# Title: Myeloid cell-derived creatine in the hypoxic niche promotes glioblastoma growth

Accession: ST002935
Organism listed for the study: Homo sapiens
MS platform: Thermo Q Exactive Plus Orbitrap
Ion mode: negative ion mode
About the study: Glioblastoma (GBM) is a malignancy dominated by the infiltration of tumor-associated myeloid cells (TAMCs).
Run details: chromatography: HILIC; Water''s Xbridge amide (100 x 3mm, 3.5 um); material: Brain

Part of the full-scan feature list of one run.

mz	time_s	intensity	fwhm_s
261.146	809	8.6e4	12
137.996	809	8.2e4	37
230.007	809	7.2e4	51
60.020	809	6.7e4	8
356.999	811	1.4e6	16
196.976	811	1.3e6	14
332.110	811	6.7e5	10
405.127	811	1.9e5	18
202.120	811	1.3e5	18
135.031	811	1.1e5	29
96.960	811	8.8e4	10
151.040	811	8.4e4	41
178.960	811	7.2e4	104
430.087	811	6.3e4	14
251.059	811	5.8e4	16
93.009	811	5.1e4	20
145.087	811	5.0e4	24
124.007	811	4.5e4	51
87.045	811	4.4e4	22
190.036	813	2.5e5	43
99.006	813	2.4e5	110
130.092	813	1.3e5	20
68.014	813	1.3e5	53
519.052	813	1.1e5	8
454.977	813	1.0e5	20
260.125	813	9.8e4	14
194.989	813	6.6e4	8
152.986	813	6.2e4	25
492.932	813	5.7e4	20
159.103	813	5.1e4	18
125.043	813	5.0e4	20
213.016	813	4.9e4	12
61.018	815	2.1e6	14
119.017	815	6.3e5	80
274.141	815	4.2e5	16
65.014	815	3.4e5	194
122.025	815	1.5e5	8
394.956	815	1.1e5	14
110.976	815	1.1e5	82
211.082	815	9.7e4	67
100.004	815	8.9e4	104
65.998	815	8.0e4	73
415.049	815	7.8e4	22
219.051	815	7.5e4	43
304.079	815	5.7e4	12
88.063	815	4.4e4	18
104.035	817	2.6e6	22
203.104	817	6.7e5	14
265.148	817	2.7e5	96
186.965	817	2.0e5	55
317.063	817	1.9e5	10
130.082	817	1.2e5	29
172.098	817	9.4e4	45
176.002	817	8.3e4	14
119.025	817	7.7e4	35
144.045	817	6.8e4	24
303.048	817	6.5e4	22
120.017	817	6.2e4	22
267.233	817	5.8e4	18
192.051	819	2.9e5	74
98.025	819	1.7e5	49
301.081	819	1.3e5	14
193.024	819	1.2e5	27
325.184	819	1.1e5	92
116.934	819	1.0e5	74
152.002	819	9.6e4	26
146.101	819	8.7e4	84
78.957	819	6.8e4	14
112.937	819	4.2e4	20
119.030	821	1.4e5	35
202.987	821	1.2e5	78
348.913	821	8.1e4	41
252.924	823	5.6e5	43
330.902	823	1.9e5	25
125.900	823	1.7e5	55
312.891	823	1.3e5	31
118.005	823	1.1e5	88
262.953	823	1.0e5	49
61.020	823	9.0e4	14
266.078	823	7.1e4	24
130.047	823	5.2e4	76
254.920	823	4.7e4	10
347.039	825	5.5e5	16
134.895	825	4.5e5	108
110.008	825	2.2e5	125
122.025	825	2.1e5	16
234.914	825	1.7e5	33
156.912	825	7.8e4	14
270.935	825	7.4e4	41
117.069	825	7.0e4	59
318.094	827	1.4e6	10
158.912	827	4.3e5	112
174.988	827	2.1e5	10
439.096	827	2.0e5	10
96.976	827	1.1e5	24
331.163	827	8.8e4	18
89.047	827	7.7e4	53
135.971	829	8.3e5	153
91.004	829	3.1e5	190
122.000	829	2.8e5	147
119.030	829	1.6e5	18
175.025	829	1.4e5	55
178.977	829	1.2e5	120
203.056	829	1.2e5	26
148.061	829	5.9e4	20
61.018	831	2.4e6	12
61.988	831	6.8e5	72
105.960	831	3.6e5	151
246.062	831	9.3e4	90
135.895	831	8.4e4	51
196.984	831	7.4e4	51
115.004	833	4.5e5	112
304.079	833	2.6e5	10
405.127	833	2.6e5	12
533.221	833	1.7e5	10
177.004	833	1.2e5	12
134.865	833	1.1e5	22
69.009	833	6.8e4	35
118.969	833	5.0e4	25
201.136	835	5.3e5	16
176.056	835	5.3e5	88
162.041	835	2.3e5	55
264.072	835	1.7e5	59
116.972	835	1.2e5	73
418.111	835	1.2e5	14
157.087	835	1.1e5	25
202.036	835	8.4e4	75
207.051	835	7.8e4	84
106.005	835	6.8e4	12
186.077	835	4.4e4	24
206.067	837	3.4e5	78
190.072	837	1.2e5	47
272.883	837	7.6e4	53
222.062	837	6.3e4	53
131.085	837	6.0e4	20
144.030	837	4.8e4	16
130.039	837	4.7e4	12
124.004	837	4.5e4	14
98.967	839	1.1e6	100
320.062	839	3.0e5	12
89.002	839	7.7e4	102
387.118	839	6.5e4	12
130.059	839	4.4e4	24
252.135	841	1.8e5	14
119.030	841	1.4e5	8
114.020	841	1.3e5	129
193.035	841	1.2e5	76
327.033	841	5.9e4	53
299.003	841	4.8e4	14
269.249	841	4.8e4	12
193.054	841	4.4e4	20
140.986	843	5.2e5	121
389.168	843	2.4e5	12
497.065	843	2.1e5	12
135.018	843	6.6e4	53
119.000	843	5.4e4	12
134.018	845	3.2e5	90
130.051	845	2.8e5	65
119.039	845	1.5e5	33
403.184	845	1.1e5	8
145.014	845	1.0e5	33
110.036	845	7.4e4	31
157.014	845	7.2e4	27
260.077	845	6.9e4	80
155.008	845	6.2e4	22
195.087	845	4.8e4	14
523.057	847	2.8e5	12
463.037	847	1.5e5	14
349.054	847	1.2e5	8
130.082	847	1.1e5	12
141.056	847	7.9e4	39
447.063	847	6.4e4	14
176.944	847	6.0e4	25
189.040	849	1.1e5	39
248.078	849	9.6e4	55
135.031	849	8.4e4	24
167.024	849	8.1e4	45
205.072	849	7.0e4	69
169.877	850	1.3e5	53
130.092	850	1.1e5	24
136.863	850	7.8e4	35
219.051	850	7.8e4	33
203.030	850	7.3e4	67
176.002	850	5.1e4	29
182.075	850	4.4e4	25
147.030	852	4.5e5	102
126.905	852	2.5e5	69
136.892	852	1.7e5	102
158.061	852	5.6e4	27
118.076	852	4.7e4	12
178.843	854	1.5e5	63
204.051	854	1.4e5	73
156.067	854	6.2e4	82
69.009	854	6.2e4	37
174.954	854	6.1e4	14
138.039	854	5.6e4	22
194.906	856	3.1e5	84
261.146	856	1.4e5	14
345.153	856	1.0e5	12
133.992	856	8.3e4	100
118.030	856	8.2e4	55
306.076	856	7.3e4	55
119.070	856	7.3e4	104
110.001	856	6.8e4	35
368.835	856	5.4e4	22
260.125	856	5.3e4	10
136.040	856	5.0e4	31
126.020	856	3.5e4	18
61.018	858	2.2e6	12
112.986	858	2.0e6	24
277.140	858	1.3e6	20
61.988	858	9.0e5	31
259.022	858	6.2e5	14
301.052	858	1.7e5	35
375.118	858	1.6e5	16
220.083	858	1.1e5	90
146.082	858	1.0e5	45
313.931	858	9.3e4	53
185.118	858	7.4e4	14
159.103	858	6.0e4	57
120.055	858	5.3e4	26
96.960	858	4.4e4	24
104.035	860	2.5e6	47
125.024	860	1.2e5	162
130.082	860	1.0e5	12
187.120	860	9.9e4	22
134.000	860	9.1e4	135
175.061	860	8.3e4	47
199.170	860	6.5e4	16
119.030	862	1.2e5	20
218.067	862	1.1e5	102
278.088	862	6.3e4	27
172.899	862	5.8e4	31
193.072	862	5.4e4	16
132.094	862	4.2e4	16
176.843	864	2.1e5	73
251.981	864	1.9e5	14
65.998	864	9.7e4	41
398.105	864	5.5e4	16
126.905	866	2.4e5	37
166.984	866	8.6e4	82
352.862	866	8.4e4	24
91.030	866	7.9e4	35
300.068	866	7.2e4	12
150.992	866	6.1e4	10
269.249	866	6.0e4	14
319.008	866	5.5e4	20
119.000	866	5.3e4	16
211.931	868	2.2e5	41
236.992	868	1.0e5	33
99.045	868	9.0e4	122
120.017	868	4.7e4	22
287.911	870	1.7e5	41
665.217	870	1.7e5	14
122.025	870	1.4e5	31
119.071	870	6.5e4	33
173.004	872	9.1e5	57
252.978	872	6.4e5	41
288.909	872	5.3e5	29
132.954	872	2.1e5	53
132.868	872	1.8e5	133
278.000	872	1.7e5	39
191.056	872	1.3e5	78
587.980	872	1.1e5	14
330.956	872	1.1e5	24
312.077	872	9.6e4	12
174.992	872	8.0e4	74
289.908	872	7.9e4	35
99.009	872	6.8e4	35
238.994	872	6.1e4	31
211.082	872	6.0e4	16
121.014	872	5.4e4	37
138.056	872	4.5e4	22
118.076	872	4.5e4	23
286.912	874	9.5e5	41
209.934	874	5.5e5	43
505.988	874	3.6e5	14
71.014	874	2.2e5	25
125.900	874	2.0e5	43
293.486	874	2.0e5	18
263.475	874	2.0e5	18
130.092	874	1.4e5	31
174.004	874	5.8e4	25
242.176	874	5.2e4	12
130.059	874	5.1e4	20
202.026	876	3.0e5	110
268.901	876	2.6e5	29
180.840	876	1.3e5	98
277.007	876	1.0e5	57
168.043	876	7.9e4	25
155.008	876	6.8e4	18
135.895	876	6.5e4	37
303.049	876	6.4e4	49
271.041	876	4.8e4	14
61.018	878	2.2e6	14
136.999	878	1.6e6	141
235.953	878	2.8e5	45
222.968	878	1.0e5	47
130.092	880	1.1e5	8
199.170	880	5.9e4	14
195.906	880	5.8e4	61
266.079	880	5.1e4	14
306.067	882	2.5e5	10
97.041	882	9.1e4	137
196.029	882	9.1e4	65
89.002	882	6.6e4	29
210.939	882	6.6e4	12
282.252	882	6.0e4	88
154.051	882	4.4e4	14
611.147	884	2.8e6	10
649.103	884	2.1e5	14
151.040	884	8.7e4	41
243.027	884	8.2e4	27
67.908	884	7.7e4	8
227.129	884	5.4e4	12
104.035	886	2.3e6	14
130.957	886	6.0e5	57
212.928	886	1.7e5	39
158.925	886	1.2e5	12
89.047	886	7.6e4	71
140.035	886	6.6e4	55
203.056	886	4.2e4	14
210.932	888	2.0e6	45
175.001	888	4.0e5	53
220.971	888	2.4e5	49
174.041	888	2.1e5	67
232.924	888	1.9e5	47
225.124	888	1.2e5	22
275.036	888	1.1e5	31
250.981	890	1.6e6	41
98.967	890	1.5e6	33
61.988	890	1.0e6	31
242.080	890	3.0e5	45
293.028	890	2.7e5	12
187.010	890	2.4e5	115
103.004	890	2.1e5	78
328.959	890	1.6e5	37
119.030	890	1.2e5	18
215.033	890	9.5e4	33
105.019	892	2.0e6	229
217.048	892	1.1e5	25
137.996	892	7.0e4	45
86.025	892	4.4e4	12
259.141	894	1.3e5	6
146.102	894	7.1e4	31
112.985	896	2.2e6	16
277.140	896	1.4e6	41
107.996	896	2.7e5	48
125.900	896	1.7e5	21
138.020	896	1.7e5	39
84.991	896	1.3e5	145
187.097	896	1.3e5	6
233.125	897	2.8e5	17
219.110	897	1.6e5	14
241.217	897	1.3e5	21
195.051	897	1.2e5	10
160.061	897	9.3e4	23
173.112	899	1.4e6	14
173.096	899	1.2e6	12
445.193	899	9.6e5	17
173.165	899	5.5e5	19
315.116	899	4.3e5	17
385.190	899	3.9e5	12
173.045	899	3.6e5	16
369.198	899	3.0e5	19
173.119	899	2.2e5	12
227.071	899	1.7e5	17
131.071	899	1.6e5	37
112.040	899	1.5e5	21
284.268	899	1.5e5	29
174.102	901	3.0e6	17
521.327	901	2.6e6	14
407.237	901	2.3e6	14
209.081	901	1.7e6	35
145.098	901	1.5e6	163
581.350	901	1.4e6	12
255.107	901	9.9e5	21
211.078	901	6.6e5	33
695.443	901	6.6e5	14
385.172	901	5.1e5	19
132.080	901	3.0e5	16
136.991	901	2.8e5	201
583.329	901	2.7e5	12
257.066	901	2.2e5	21
269.092	901	1.6e5	16
467.176	901	1.3e5	16
483.150	901	1.2e5	19
217.012	901	1.1e5	19
156.078	903	1.1e6	19
383.193	903	1.1e6	17
557.305	903	7.7e5	25
619.307	903	6.1e5	16
173.042	903	5.0e5	16
393.222	903	2.8e5	16
173.089	903	2.0e5	16
263.136	903	2.0e5	17
167.035	903	1.6e5	21
173.345	903	1.5e5	16
173.078	903	1.3e5	12
96.968	903	1.2e5	14
